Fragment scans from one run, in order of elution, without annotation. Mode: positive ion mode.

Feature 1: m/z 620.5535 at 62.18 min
# Mass	Relative intensity
544.109	38
527.100	151
526.098	1000
525.094	215
450.064	51
432.063	23

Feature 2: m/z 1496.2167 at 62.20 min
# Mass	Relative intensity
1437.292	38
931.773	90
775.718	87
774.704	52
762.683	171
749.715	113
748.709	1000
747.735	110
746.725	102
721.678	62
720.680	54

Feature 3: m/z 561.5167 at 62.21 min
# Mass	Relative intensity
561.519	85
312.323	27
295.262	30
266.281	25
263.233	75
245.223	35
237.219	28
219.208	39
191.178	22
177.161	27
175.147	21
165.162	30
163.146	66
161.131	29
151.146	33
149.131	81
147.115	30
137.131	81
135.115	135
133.099	25
125.131	67
125.095	27
123.115	147
121.100	167
119.084	28
111.116	424
111.080	27
109.100	277
107.084	84
97.100	1000
95.084	392
93.069	75
91.053	20

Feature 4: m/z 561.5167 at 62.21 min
# Mass	Relative intensity
550.895	187
543.611	813
502.336	445
469.443	995
459.501	392
387.339	1000
309.119	317
285.344	279
279.290	904
249.307	492
223.217	261
221.278	158
205.113	904
191.238	362
125.030	376

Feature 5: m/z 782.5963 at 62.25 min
# Mass	Relative intensity
723.523	64
599.489	107
577.574	27
577.500	76
419.347	120
393.331	134
392.288	95
391.316	511
390.270	29
337.270	42
294.312	83
266.279	28
184.071	1000
146.980	326
135.115	38
133.100	27
124.998	29
121.100	46
109.100	51
107.084	29
105.069	21
97.100	27
95.084	100
93.069	32

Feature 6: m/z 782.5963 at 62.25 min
# Mass	Relative intensity
779.964	33
764.425	139
752.464	103
725.239	37
723.662	1000
636.711	52
613.269	29
602.593	27
599.756	79
490.538	46

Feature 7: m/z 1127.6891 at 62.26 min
# Mass	Relative intensity
1118.257	126
1109.810	148
1073.361	46
1070.523	32
1069.692	240
1068.758	69
1067.837	304
1060.595	32
1044.072	31
1030.008	24
1021.708	51
1015.175	34
1013.686	1000
1012.604	154
1011.574	137
1004.442	32
971.759	44
958.715	36
957.633	702
956.601	78
955.485	55
903.052	40
901.666	197
900.522	206
899.418	22
847.532	39
679.639	21
599.347	23
545.492	26
521.292	22
314.990	25

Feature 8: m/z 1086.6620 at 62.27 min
# Mass	Relative intensity
1073.568	191
1069.763	1000
1068.943	381
1050.862	118
1042.620	114
1028.420	72
1026.621	343
1017.667	95
1013.693	368
1002.175	108
952.448	104
901.672	82
845.790	56
822.966	72
795.583	86
770.857	82
769.711	143
726.546	113
671.628	66
646.768	133
641.717	238
639.858	147
577.358	96
559.113	67
536.115	88
498.342	65
475.309	91
390.017	79
388.041	217
386.052	271
338.929	59
338.249	62
330.167	60
313.259	103
307.253	179
303.015	113

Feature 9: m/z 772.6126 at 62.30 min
# Mass	Relative intensity
713.640	394
712.640	121
504.452	47
184.008	1000

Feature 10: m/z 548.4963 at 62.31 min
# Mass	Relative intensity
466.897	27
419.346	30
311.079	27
305.134	57
280.764	27
206.092	24
167.067	83
165.056	26
163.110	72
149.058	542
146.075	24
107.048	1000

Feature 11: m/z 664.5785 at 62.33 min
# Mass	Relative intensity
647.556	36
646.819	79
608.427	1000
607.488	118
552.381	106
551.351	56
311.381	84
309.339	58

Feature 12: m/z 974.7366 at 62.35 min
# Mass	Relative intensity
957.574	56
956.725	1000
955.567	33
916.553	36
915.078	20
914.421	65
853.407	21
812.824	58
794.761	30
787.692	25
770.761	24
712.713	31
667.700	28
650.793	102
649.719	23
633.422	34
632.697	384
631.637	29
614.392	85
546.477	78
490.445	26
392.198	45
388.212	24
364.083	22

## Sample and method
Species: Homo sapiens
MS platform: LTQ Orbitrap Velos
This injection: strain: Calu-3; method: lipidomics LC-MS/MS, positive mode, C18 column, LTQ Orbitrap Velos; time: 7 h; material: cultured lung cells, lipid extract; extract: MPLEx chloroform/methanol, organic phase (lipids); treatment: pandemic H1N1 influenza virus (Cal04)
Study: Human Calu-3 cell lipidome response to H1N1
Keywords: omics, lipidomics, H7N9
